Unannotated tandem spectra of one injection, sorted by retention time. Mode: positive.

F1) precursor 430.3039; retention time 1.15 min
214.0908; 5,
358.1673; 7,
394.2067; 11,
412.2690; 100,
413.2476; 38

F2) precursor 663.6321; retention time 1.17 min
495.2638; 12,
496.2565; 8,
550.8502; 5,
551.1937; 52,
551.5395; 7,
552.2444; 25,
553.1765; 5,
607.3057; 100,
608.2861; 36,
609.3329; 7

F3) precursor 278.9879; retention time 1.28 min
163.1448; 21,
177.0217; 21,
217.1789; 94,
231.1067; 20,
233.1079; 21,
241.0767; 31,
243.2430; 20,
259.1801; 100,
260.2141; 21,
261.0485; 23

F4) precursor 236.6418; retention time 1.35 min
118.0473; 100,
163.1819; 17,
173.0479; 9,
176.0532; 12,
177.0824; 13,
189.0645; 26,
191.1150; 9,
195.0204; 29,
204.9473; 12,
206.9507; 9

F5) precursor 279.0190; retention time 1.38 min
163.1402; 22,
187.1796; 21,
217.1853; 49,
230.8973; 15,
233.1154; 23,
235.0539; 13,
235.2809; 13,
241.1137; 23,
259.2247; 100,
261.1077; 23

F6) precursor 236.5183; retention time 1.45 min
107.9671; 12,
118.0238; 100,
165.0220; 16,
173.0890; 6,
177.1047; 12,
189.1841; 7,
194.9684; 27,
217.0597; 29,
218.9566; 14,
220.0044; 5

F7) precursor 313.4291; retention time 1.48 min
119.1407; 26,
182.0834; 19,
201.1782; 26,
250.9593; 35,
254.0234; 31,
257.2665; 64,
267.2986; 24,
294.8948; 37,
295.2379; 32,
296.2561; 100

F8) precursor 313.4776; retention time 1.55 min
121.0531; 31,
123.0191; 45,
135.1321; 41,
165.2092; 58,
172.2022; 33,
238.8789; 43,
255.0945; 31,
257.1682; 100,
295.0529; 43,
308.9593; 42

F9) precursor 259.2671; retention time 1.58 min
128.9904; 41,
173.1469; 74,
173.9180; 51,
186.1155; 38,
201.8657; 100,
229.9592; 44,
231.1446; 38,
239.2405; 40,
241.2060; 61,
242.1684; 39

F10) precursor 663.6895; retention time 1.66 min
495.2461; 11,
496.2230; 7,
528.7195; 8,
538.6466; 7,
551.2579; 47,
552.2499; 15,
553.2245; 8,
607.3354; 100,
608.2850; 36,
609.3148; 12

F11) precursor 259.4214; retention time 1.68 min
159.2091; 36,
171.1466; 29,
173.9611; 72,
189.1439; 72,
200.1157; 32,
203.0897; 34,
215.1776; 30,
239.2403; 28,
240.9412; 38,
241.1652; 100

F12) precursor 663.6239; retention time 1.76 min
495.2278; 11,
551.2823; 58,
552.2683; 19,
601.0731; 6,
607.3172; 100,
608.2991; 24,
608.6115; 7,
609.3576; 7,
618.6397; 6,
655.6470; 6

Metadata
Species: Fungi
Instrument: amaZon X
Preparation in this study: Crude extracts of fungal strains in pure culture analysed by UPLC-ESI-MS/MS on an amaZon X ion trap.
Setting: root endosphere isolate
Method: UPLC-ESI-MS/MS, amaZon X
Material: crude extract of pure fungal culture
Title: Metabolomics-based chemotaxonomy of root endophytic fungi - UPLC-ESI-MS/MS dataset
